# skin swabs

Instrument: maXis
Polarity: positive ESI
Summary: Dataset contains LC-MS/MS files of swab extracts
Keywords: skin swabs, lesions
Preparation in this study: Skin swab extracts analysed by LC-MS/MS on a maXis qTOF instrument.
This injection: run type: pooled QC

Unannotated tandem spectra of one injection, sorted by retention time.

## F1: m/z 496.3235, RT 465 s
strong (>30%): 496.3291
weak (<5%): 89.0615 113.1439 133.0871 161.1166 177.1102 199.1327 322.2478 378.2057 481.2605 485.3365 493.3314 494.3455 494.5638

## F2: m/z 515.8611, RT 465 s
strong (>30%): 103.0749 177.1158 191.1803 213.1595 225.8544 228.1161 351.2008 395.7279 436.3930 455.3092 507.2521 507.3091 507.3565 508.3479

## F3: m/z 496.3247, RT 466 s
strong (>30%): 496.3282
medium (5-30%): 99.0735 133.0864 133.1087 145.1246 234.1840 269.2928 289.1580 379.2550 432.3171 485.8347 486.3388 493.3244 494.5705

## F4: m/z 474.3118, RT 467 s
strong (>30%): 133.0817 169.2039 177.1188 221.1357 313.3131 351.7003 362.7271 377.2165 378.2056 417.1838 441.1799 463.8241 464.3224 471.3104

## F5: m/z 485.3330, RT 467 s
strong (>30%): 155.1755 429.2807 482.3330 483.3790
medium (5-30%): 80.9683 195.1217 201.9407 219.1272 228.1157 319.2545 401.2451 405.3552 482.5462 483.2525

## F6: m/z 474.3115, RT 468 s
strong (>30%): 474.3113
medium (5-30%): 89.0636 113.1220 133.0831 146.1238 191.1327 221.1408 228.1221 261.1345 266.1648 351.1939 432.2053 463.8129 472.3638

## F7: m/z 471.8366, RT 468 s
strong (>30%): 97.1040 111.1174 117.0907 133.0959 145.1078 190.9019 256.8156 279.2113 284.2885 331.2840 408.7788 442.3169 463.3266 470.3005

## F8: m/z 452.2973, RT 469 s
strong (>30%): 133.0106 197.0432 206.1401 221.1326 282.8919 297.7918 340.2067 426.8420 452.3026
medium (5-30%): 115.0813 268.3001 308.8320 333.2953 337.2390

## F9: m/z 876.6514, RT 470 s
strong (>30%): 291.2370 876.6525
medium (5-30%): 249.0219 309.8981 353.2461 357.1683 363.1035 379.3138 417.0679 507.7058 529.3665 674.3076 705.3762 816.4207

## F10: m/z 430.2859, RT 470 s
strong (>30%): 96.0929 110.1025 166.0885 221.2168 368.2563 395.2225 407.8427 409.3932 427.3404 430.2901
medium (5-30%): 149.1163 215.1774 371.8186 428.3410

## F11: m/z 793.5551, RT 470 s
strong (>30%): 793.5652
weak (<5%): 117.0941 228.1195 278.2562 345.7675 438.9167 527.3981 569.8691 588.9646 617.3188 652.1053 790.6061 791.1135 791.5728

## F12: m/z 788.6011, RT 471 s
strong (>30%): 788.6075
medium (5-30%): 117.0947 117.1134 135.1036 177.1129 178.1137 221.1422 253.1261 313.3074 337.2233 427.7413 601.2538 682.5307 786.0682

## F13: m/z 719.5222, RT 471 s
strong (>30%): 719.5275
medium (5-30%): 133.0853 150.0137 165.9209 224.1299 255.1012 353.2866 441.9641 469.7260 512.8615 534.2042 553.3121 598.3574 688.4389

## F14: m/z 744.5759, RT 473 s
strong (>30%): 133.0876 744.5858
medium (5-30%): 111.1118 177.1120 243.0649 284.8196 284.9048 391.3380 561.3907 620.8046 647.4592 727.5560 728.5587 742.4547

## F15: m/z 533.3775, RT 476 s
strong (>30%): 533.3844
weak (<5%): 82.9451 169.0823 226.0981 229.1260 231.1593 275.1090 307.1228 373.2187 375.0946 489.7504 530.3890 531.5016 531.8625

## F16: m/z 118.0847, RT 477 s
strong (>30%): 118.0877
medium (5-30%): 116.9708 117.0674

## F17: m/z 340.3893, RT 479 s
strong (>30%): 340.3936
weak (<5%): 163.0907 166.8708 223.1694 251.1791 297.8476 303.3035 338.3416

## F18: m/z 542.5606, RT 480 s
strong (>30%): 542.5623
medium (5-30%): 364.0479 539.5947
weak (<5%): 82.9452 85.0960 89.0610 186.1926 192.1851 266.9021 299.3474 333.1925 354.1848 523.4467 525.2123

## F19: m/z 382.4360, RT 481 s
strong (>30%): 382.4398
medium (5-30%): 156.9731 177.0878 179.1562 215.2477 225.1611 242.2811 291.1256 360.3372 365.3114
weak (<5%): 139.1061 356.8077 365.2478 380.4102

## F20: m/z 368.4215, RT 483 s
strong (>30%): 368.4243
medium (5-30%): 95.0873 187.1481 192.8996 196.8687 198.0657 228.1284 229.1242 229.2654 262.1411 310.3110 324.7352 342.0493 351.3508

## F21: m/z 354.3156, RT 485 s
strong (>30%): 331.3040 354.3177
medium (5-30%): 95.0147 99.0639 131.0880 147.0838 239.2151 313.2943 332.3023 336.3089
weak (<5%): 95.0887 118.0745 146.0725 295.2825

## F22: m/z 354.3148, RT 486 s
strong (>30%): 331.3016 354.3165
medium (5-30%): 83.0310 99.0605 124.0895 140.0881 147.0860 149.0931 295.2786 313.2893 314.2982 332.3092 333.3114 349.3148

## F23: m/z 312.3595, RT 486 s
strong (>30%): 312.3624
medium (5-30%): 170.8743 204.8872 239.2332 249.0583 283.1659
weak (<5%): 275.2520 310.3121

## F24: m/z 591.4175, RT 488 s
strong (>30%): 591.4247
weak (<5%): 175.0963 186.8871 213.1069 228.1189 264.9435 266.1796 310.8146 315.7170 327.1799 539.3626 553.3922 588.4598 589.4755

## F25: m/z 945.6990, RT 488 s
strong (>30%): 115.1115 173.1556 231.1989
medium (5-30%): 189.1508 229.1250 232.2180 289.2445 290.2400 347.2787 349.2498 656.1613 659.8073 686.9557 791.2831

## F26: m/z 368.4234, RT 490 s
strong (>30%): 368.4264
medium (5-30%): 187.1229 218.9872 228.1243 268.1227 298.3544 307.9148 321.1644 366.3665
weak (<5%): 190.9066

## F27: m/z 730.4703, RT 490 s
strong (>30%): 686.4520 730.4724
medium (5-30%): 206.1305 241.2569 271.0618 271.1559 311.7363 664.4510 665.4370 727.7955 728.5099 728.5816 728.6885 728.9527

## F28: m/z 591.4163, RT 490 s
strong (>30%): 591.4240
weak (<5%): 145.1005 153.1608 191.0916 213.1125 219.1555 238.9709 249.8761 326.3384 440.9707 505.3183 508.9778 570.6603 589.4044

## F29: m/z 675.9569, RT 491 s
strong (>30%): 117.0914 133.0886 155.0972 175.1347 177.1121 183.2088 281.0461 336.2624 339.1011 377.2086 424.2694 675.9589
medium (5-30%): 89.0606 127.1462

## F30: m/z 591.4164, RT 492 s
strong (>30%): 591.4211
medium (5-30%): 87.0418 101.0712 199.1327 229.1165 310.2886 340.0579 351.8320 381.3387 435.6975 588.5654 589.4263 589.7500
weak (<5%): 232.1468

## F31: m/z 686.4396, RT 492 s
strong (>30%): 233.1692 684.5555 686.4490
medium (5-30%): 117.0936 173.1265 175.1214 179.1320 215.1515 219.1631 291.2130 354.2951 620.4243 683.9427 684.6207

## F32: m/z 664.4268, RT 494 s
strong (>30%): 111.0510 195.1205 199.2093 359.2014 472.3162 510.3301 590.8985 598.3849 620.9049 627.8845 637.4090 643.6046 654.3823 662.4300

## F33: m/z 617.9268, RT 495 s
strong (>30%): 133.0859 587.3996 609.4231 617.9318
medium (5-30%): 139.1509 177.1086 277.1565 289.1585 336.2610 377.2068 385.2497 569.3144 609.9114 610.4161

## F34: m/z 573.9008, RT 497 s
strong (>30%): 89.0598 133.0853 177.1134 333.1840 436.7715 439.7437 443.2969 543.3965 543.8767 562.9069 565.3967 565.8943 569.3190 571.4097

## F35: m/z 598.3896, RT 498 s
strong (>30%): 598.3960
medium (5-30%): 133.0796 144.0762 191.1302 269.0994 275.2342 295.2458 436.3109 524.3041 527.3902 532.3551 540.4224 554.3885 562.6492

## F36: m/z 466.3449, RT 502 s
strong (>30%): 89.0591 133.0859 177.1099
medium (5-30%): 85.0968 112.1140 162.9068 187.0877 199.1242 210.1193 221.1349 243.1510 340.7173 397.2526 460.2654

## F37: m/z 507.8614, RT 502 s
strong (>30%): 155.1840 167.1830 184.8883 189.1175 225.1853 228.1207 289.1752 296.3506 322.1837 339.2343 349.2654 354.8386 358.2737 416.9635

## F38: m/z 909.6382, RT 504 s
strong (>30%): 909.6487
weak (<5%): 173.1171 228.1198 229.1284 401.8099 460.1253 491.3273 520.3547 670.6172 759.5139 863.7530 879.2305 888.2515 906.6932

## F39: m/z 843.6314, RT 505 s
strong (>30%): 89.0577 133.0876 221.1356 341.3412
medium (5-30%): 177.1008 177.1219 184.8914 213.0348 228.1248 283.1873 328.2024 491.4468 514.6697 799.5134

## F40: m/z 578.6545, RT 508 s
strong (>30%): 133.0900 186.9933 214.1552 282.2813 389.0361 402.8924 403.9169 576.3893
medium (5-30%): 240.9984 254.8208 298.3477 518.4061 575.5137 575.8992

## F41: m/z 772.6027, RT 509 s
strong (>30%): 101.0970 115.1106 159.1428 173.1531 228.1186 463.3587
medium (5-30%): 81.0326 117.0823 135.1083 147.1039 173.1149 198.1303 272.1805 371.2333

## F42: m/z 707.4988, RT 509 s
strong (>30%): 707.5052
medium (5-30%): 704.5441 705.4874
weak (<5%): 115.0748 144.0783 175.1340 177.1056 177.1259 199.1000 310.3015 387.2493 459.2523 580.0355 665.6066

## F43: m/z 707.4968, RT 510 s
strong (>30%): 705.4973
medium (5-30%): 118.0911 184.0702 228.1215 294.1306 299.0422 337.2064 438.9477 455.3666 636.5453 703.5322 704.5410 705.7902 705.9650

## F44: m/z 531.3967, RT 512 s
strong (>30%): 117.0918 173.1539 175.1307
medium (5-30%): 115.1145 133.0856 159.1373 180.1120 190.9036 233.1726 275.2553 343.9834 349.2534 483.3438 529.4121

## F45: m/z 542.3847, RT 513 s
strong (>30%): 173.1522 175.1336 371.2457 539.4255
medium (5-30%): 173.1862 174.1572 205.0788 214.1591 233.1712 292.3042 307.2477 429.2949 464.4100 487.3247

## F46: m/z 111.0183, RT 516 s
strong (>30%): 110.0710 111.0936
medium (5-30%): 111.0524

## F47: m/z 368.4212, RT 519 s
strong (>30%): 117.0535 228.1188 249.0484 266.9076 282.8107 284.8087 320.9566 333.1417 366.4149
medium (5-30%): 311.1188 319.9868

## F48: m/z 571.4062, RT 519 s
strong (>30%): 81.0311 115.1097 173.1530 243.1751
medium (5-30%): 117.0939 174.1544 176.1308 214.1561 231.1940 232.1991 272.2001 291.2209 430.2847 445.3221

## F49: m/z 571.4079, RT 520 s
strong (>30%): 115.1121 117.0908 173.1528 214.1550
medium (5-30%): 101.0959 175.1334 185.1324 231.1926 291.2428 347.2823 369.2509 371.2401 429.2803 543.3932

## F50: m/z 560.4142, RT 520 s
strong (>30%): 115.1117 117.0927 173.1526 175.1331 233.1731 291.2118
medium (5-30%): 97.0991 99.0807 279.2013 299.3082 349.2527 407.2486 557.4423 560.4094

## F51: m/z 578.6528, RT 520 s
strong (>30%): 578.6595
medium (5-30%): 115.1136 117.0882 173.1559 231.1917 243.1731 328.7620
weak (<5%): 232.1908 296.9411 330.2307 387.2298 523.3387 532.9888 571.9155

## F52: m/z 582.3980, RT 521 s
strong (>30%): 582.4027
medium (5-30%): 579.6585
weak (<5%): 173.1545 175.1369 214.1579 231.1938 272.1948 326.3765 389.2501 429.2860 571.9188 579.9269 580.4232 580.6542

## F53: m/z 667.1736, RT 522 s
strong (>30%): 149.0471 341.0186 359.0253 429.0840 582.4010 582.9110
medium (5-30%): 228.1206 241.0857 355.0758 356.0662 429.1238 452.7213 583.9296 584.3995

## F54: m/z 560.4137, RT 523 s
strong (>30%): 115.1128 117.0904 173.1526 175.1323 291.2177
medium (5-30%): 95.0894 116.1240 118.0926 166.1293 174.1578 228.1186 233.1786 234.1761 349.2567

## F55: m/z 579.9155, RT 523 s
strong (>30%): 81.0293 115.1108 173.1529 176.1362 272.1918 296.3306
medium (5-30%): 155.0514 191.1560 214.1536 234.1729 313.1997 313.2842 331.1242 480.4180

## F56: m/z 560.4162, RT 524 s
strong (>30%): 115.1137 117.0864 173.1563 175.1299 190.8949 349.2525
medium (5-30%): 99.0778 115.0766 117.1087 176.1420 191.8603 228.1143 291.2712 304.2589

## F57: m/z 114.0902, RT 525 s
strong (>30%): 114.0902
medium (5-30%): 113.0645

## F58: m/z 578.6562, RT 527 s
strong (>30%): 578.6572
medium (5-30%): 217.1901 296.2882 441.3015
weak (<5%): 188.0677 222.9749 228.1234 268.1748 282.2844 299.9931 312.3003 326.3714 362.7558 407.9687

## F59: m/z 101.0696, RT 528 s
strong (>30%): 101.0714
medium (5-30%): 100.1123 101.5081

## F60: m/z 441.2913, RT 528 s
strong (>30%): 441.2976
medium (5-30%): 104.0210 190.0240 190.9001 307.1562 329.2508 357.1438 363.3693 377.1671
weak (<5%): 439.3355

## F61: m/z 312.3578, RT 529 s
strong (>30%): 97.1006 156.0952 170.1990 182.1114 213.2032 228.1191 237.1100 254.8396 310.2016 310.2863 310.3141 310.3452
medium (5-30%): 227.8883

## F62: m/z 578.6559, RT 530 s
strong (>30%): 578.6542
medium (5-30%): 80.9495 115.1145 259.0869 281.9041 283.0760 386.0132 531.4121 537.5379 576.4964
weak (<5%): 240.8810 265.0292 301.0080 325.2220

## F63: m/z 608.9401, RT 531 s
strong (>30%): 115.1129 173.1544
medium (5-30%): 81.0333 214.1475 228.1204 231.1981 272.2134 349.2548 371.2146 382.7803 448.3068 560.3986 600.9470 606.6907

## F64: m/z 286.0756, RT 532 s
strong (>30%): 80.9479 85.1020 148.0500 228.1236 238.8809 261.8989 263.8912 284.3349
medium (5-30%): 159.1173 164.1155 187.0901 202.8573 216.8863 284.2923

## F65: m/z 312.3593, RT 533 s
strong (>30%): 310.3077 312.3638
medium (5-30%): 224.2106 228.1247 229.2100 287.9760 298.3507

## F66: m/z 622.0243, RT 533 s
strong (>30%): 82.9447 115.1036 173.1532 175.1460 210.9146 228.1205 231.1924 269.9323 336.9393 351.2671 351.9612 397.0751 541.0070 619.4352

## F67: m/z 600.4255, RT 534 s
strong (>30%): 115.1113 117.0879 173.1532 233.1743 371.2351
medium (5-30%): 101.0973 175.1332 185.1326 228.1187 232.1985 243.1741 289.2424 429.2819 545.3571

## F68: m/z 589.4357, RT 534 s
strong (>30%): 115.1105 117.0916 173.1536 175.1318 233.1776 291.2171 587.5488
medium (5-30%): 99.0818 101.0951 115.0753 158.1157 174.1604 231.1970 349.2606

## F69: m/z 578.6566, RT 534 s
strong (>30%): 578.6572
medium (5-30%): 101.0720 102.0858
weak (<5%): 225.1885 228.1316 228.1573 324.2851 326.3748 341.9599 344.0154 412.6816 499.2587 575.0769 576.5239

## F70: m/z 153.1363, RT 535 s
strong (>30%): 153.1363
medium (5-30%): 152.0470 152.0852 153.0744 153.1137

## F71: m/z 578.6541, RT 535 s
strong (>30%): 578.6584
medium (5-30%): 81.0792 280.9550 298.3502 326.3693 376.1816 438.7970
weak (<5%): 242.0329 281.2418 293.0502 297.3401 324.3644 335.1115 556.0270

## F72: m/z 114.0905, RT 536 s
strong (>30%): 114.0916
weak (<5%): 114.3617

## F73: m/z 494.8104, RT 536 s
strong (>30%): 178.0378 228.1187 318.7926 490.8031
medium (5-30%): 170.0763 218.8708 279.1635 325.8245 359.7768 381.7983 439.1027 469.8037 471.7968 487.8048

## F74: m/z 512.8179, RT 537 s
strong (>30%): 160.0048 227.2263 228.1141 509.5885 510.5388
medium (5-30%): 80.9477 177.1100 228.2220 246.1482 318.7943 380.1055 408.7853 496.4141 507.8167

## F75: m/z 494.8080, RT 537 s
strong (>30%): 225.1263 246.8077 247.8036 274.7807 291.1500 299.0617 301.8460 310.8018 318.7880 323.7475 334.8056 379.8030 403.7408 453.7814

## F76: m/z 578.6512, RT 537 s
strong (>30%): 101.0694 123.0519 228.0891 276.9762 281.2834 282.2882 298.3592 299.3551 300.0305 325.3616 413.2633 477.3631 576.5164 576.5936

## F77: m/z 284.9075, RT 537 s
strong (>30%): 228.1203 261.8970
medium (5-30%): 153.1265 169.1001 192.8674 195.1012 202.8753 203.1780 217.8920 232.8704 243.8752 245.8816
weak (<5%): 263.8824

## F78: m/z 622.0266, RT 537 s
strong (>30%): 622.0269
medium (5-30%): 117.0991 220.9640 228.1178 229.1081 265.9317 269.9494 281.9042 331.9633 393.9760 463.0049 540.0204 604.7352 619.1320

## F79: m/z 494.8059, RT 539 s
strong (>30%): 102.0743 218.8627 227.7907 228.1130 229.1051 231.8005 270.3202 288.0677 290.7953 318.7849 336.8142 380.1786 471.8038 475.4031

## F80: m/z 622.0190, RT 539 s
strong (>30%): 228.1194 622.0264
medium (5-30%): 98.9799 117.0909 173.1489 173.1805 281.8902 286.0865 289.9363 311.9395 334.9576 450.9516 476.0041 618.4448

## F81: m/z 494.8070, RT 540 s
strong (>30%): 151.1551 162.9050 244.7921 282.2743 282.8185 288.0518 318.8060 336.8181 361.7918 379.9903 408.7881 489.8075 490.8144 492.4484

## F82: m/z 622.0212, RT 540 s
strong (>30%): 622.0258
medium (5-30%): 117.0908 117.1194 118.0938 267.9573 285.9493 290.9196 292.2226 305.0605 341.3043 393.9894 455.9929 456.9952 618.9329

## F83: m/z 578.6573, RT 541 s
strong (>30%): 578.6606
medium (5-30%): 228.1233 264.2790 323.3027 554.7478 576.4033
weak (<5%): 179.1449 241.9657 282.2845 288.0795 326.3782 446.2184 517.3489 521.7578

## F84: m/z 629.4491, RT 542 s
strong (>30%): 81.0308 115.1103 117.0933 173.1519 231.1953 233.1752 243.1773 369.2700
medium (5-30%): 101.0974 174.1540 214.1524 232.1968 427.3022 445.3170

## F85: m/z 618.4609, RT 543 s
strong (>30%): 115.1125 116.1139 117.0907 173.1536 175.1333 233.1784
medium (5-30%): 99.0825 115.0753 176.1408 228.1179 234.1755 292.2188 407.2987 465.3427

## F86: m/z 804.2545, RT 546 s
strong (>30%): 173.1524 804.2599
medium (5-30%): 99.0779 101.0949 115.0793 182.1267 235.1699 298.7440 329.2204 341.0183 367.2663 636.0447 761.9111 802.3146

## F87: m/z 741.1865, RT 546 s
strong (>30%): 281.0505 299.0627 429.0906 503.1048 504.1152
medium (5-30%): 221.0874 239.0909 283.0518 300.0681 322.0742 355.0720 359.0275 430.0853 505.1008

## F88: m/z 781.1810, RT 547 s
strong (>30%): 781.1848
medium (5-30%): 223.0619 282.0561 300.0678 355.0708 356.0689 371.1046 372.1025 373.0885 430.0958 445.1115 545.5259 777.7636 779.2189

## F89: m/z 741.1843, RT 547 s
strong (>30%): 228.1139 281.0494 299.0645 300.0542 355.0704 429.0933 503.1071 615.4722
medium (5-30%): 240.1013 282.0517 286.1652 326.9650 361.0270 417.0396

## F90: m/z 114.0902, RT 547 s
strong (>30%): 114.0919
medium (5-30%): 96.0714

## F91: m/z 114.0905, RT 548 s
strong (>30%): 114.0908
medium (5-30%): 111.5157
